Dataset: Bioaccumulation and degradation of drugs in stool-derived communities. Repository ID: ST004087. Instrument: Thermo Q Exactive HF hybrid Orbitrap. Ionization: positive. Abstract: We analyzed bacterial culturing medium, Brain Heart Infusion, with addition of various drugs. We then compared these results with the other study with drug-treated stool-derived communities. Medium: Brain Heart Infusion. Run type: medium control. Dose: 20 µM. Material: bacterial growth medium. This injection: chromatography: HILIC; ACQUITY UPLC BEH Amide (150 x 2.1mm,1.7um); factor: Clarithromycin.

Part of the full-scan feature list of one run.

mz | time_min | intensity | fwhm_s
384.3473 | 1.43 | 6.7e5 | 31
430.2669 | 1.43 | 6.0e5 | 10
311.0739 | 1.43 | 4.4e5 | 9
128.0456 | 1.43 | 4.3e5 | 7
283.1039 | 1.43 | 3.4e5 | 7
74.0969 | 1.44 | 3.3e6 | 2
142.0976 | 1.44 | 7.9e5 | 7
390.2023 | 1.44 | 5.3e5 | 8
263.1504 | 1.44 | 5.2e5 | 18
128.0820 | 1.45 | 3.3e6 | 7
130.0864 | 1.45 | 2.3e6 | 5
222.0874 | 1.45 | 5.2e5 | 9
445.1808 | 1.45 | 3.9e5 | 6
267.0775 | 1.46 | 1.1e6 | 10
110.0352 | 1.46 | 1.0e6 | 7
177.1023 | 1.46 | 3.5e5 | 12
127.0616 | 1.46 | 8.5e5 | 5
240.0842 | 1.46 | 5.3e5 | 5
395.1596 | 1.46 | 5.2e5 | 5
436.2249 | 1.46 | 3.7e5 | 7
299.0327 | 1.46 | 3.4e5 | 8
218.1024 | 1.47 | 4.3e6 | 5
215.1025 | 1.47 | 1.7e6 | 15
248.1026 | 1.47 | 1.2e6 | 9
312.0278 | 1.47 | 7.9e5 | 7
212.1129 | 1.47 | 3.8e5 | 6
74.0969 | 1.48 | 3.4e6 | 5
225.1598 | 1.48 | 1.3e6 | 11
307.1500 | 1.48 | 6.5e5 | 12
198.1126 | 1.48 | 3.7e5 | 7
206.0458 | 1.49 | 1.6e6 | 8
200.0918 | 1.49 | 1.6e6 | 14
222.0197 | 1.49 | 8.2e5 | 8
239.1754 | 1.49 | 6.1e5 | 13
312.1343 | 1.50 | 2.0e6 | 12
199.1886 | 1.50 | 1.1e6 | 90
572.3079 | 1.50 | 8.6e5 | 10
287.1755 | 1.50 | 3.9e5 | 6
104.1073 | 1.51 | 3.8e6 | 4
130.0864 | 1.51 | 2.6e6 | 2
178.0975 | 1.51 | 1.6e6 | 9
127.0391 | 1.51 | 1.0e6 | 9
735.4723 | 1.51 | 9.9e5 | 6
218.0847 | 1.51 | 9.1e5 | 9
259.1441 | 1.51 | 8.1e5 | 14
207.1241 | 1.51 | 7.5e5 | 33
228.1959 | 1.51 | 3.4e5 | 33
181.0608 | 1.52 | 1.1e6 | 7
198.0874 | 1.52 | 6.6e5 | 7
142.1227 | 1.53 | 1.2e6 | 12
287.1636 | 1.53 | 7.4e5 | 6
196.0969 | 1.53 | 3.5e5 | 11
196.1657 | 1.53 | 3.4e5 | 3
154.0499 | 1.54 | 4.4e5 | 6
104.1073 | 1.55 | 4.3e6 | 3
130.0864 | 1.55 | 3.5e6 | 3
154.0863 | 1.55 | 2.8e6 | 7
118.1228 | 1.55 | 1.6e6 | 7
181.0971 | 1.55 | 1.4e6 | 9
332.2002 | 1.55 | 9.4e5 | 5
426.1904 | 1.55 | 8.6e5 | 5
290.1533 | 1.55 | 6.2e5 | 7
134.0965 | 1.55 | 5.4e5 | 7
61.2732 | 1.55 | 3.8e5 | 7
191.0485 | 1.56 | 3.0e6 | 6
267.1452 | 1.56 | 2.9e6 | 8
154.0975 | 1.56 | 1.8e6 | 6
145.0761 | 1.56 | 1.6e6 | 5
230.0482 | 1.56 | 1.5e6 | 6
98.0968 | 1.56 | 1.3e6 | 7
225.1234 | 1.56 | 9.0e5 | 23
158.1540 | 1.56 | 5.6e5 | 34
305.1529 | 1.56 | 5.2e5 | 3
71.0860 | 1.56 | 4.3e5 | 5
433.1752 | 1.56 | 4.0e5 | 6
558.2925 | 1.56 | 4.0e5 | 8
565.5667 | 1.56 | 3.9e5 | 46
269.1608 | 1.56 | 3.5e5 | 7
219.1127 | 1.56 | 3.4e5 | 7
130.1227 | 1.57 | 9.0e5 | 7
366.1847 | 1.57 | 7.8e5 | 4
150.0914 | 1.57 | 6.9e5 | 16
195.1228 | 1.57 | 4.3e5 | 51
235.1078 | 1.57 | 3.7e5 | 6
273.1234 | 1.58 | 4.4e5 | 8
323.1239 | 1.58 | 3.6e5 | 6
237.1598 | 1.59 | 1.6e6 | 8
101.1076 | 1.59 | 1.1e6 | 7
623.3401 | 1.59 | 7.6e5 | 7
192.1495 | 1.59 | 3.3e5 | 5
148.0968 | 1.59 | 3.5e6 | 9
211.1077 | 1.59 | 2.0e6 | 4
121.0762 | 1.59 | 1.9e6 | 5
380.1500 | 1.59 | 1.6e6 | 4
136.0325 | 1.59 | 1.3e6 | 2
144.1020 | 1.59 | 7.5e5 | 11
361.1731 | 1.59 | 6.4e5 | 3
88.0761 | 1.59 | 6.1e5 | 21
230.1399 | 1.59 | 5.1e5 | 15
224.9957 | 1.59 | 3.9e5 | 9
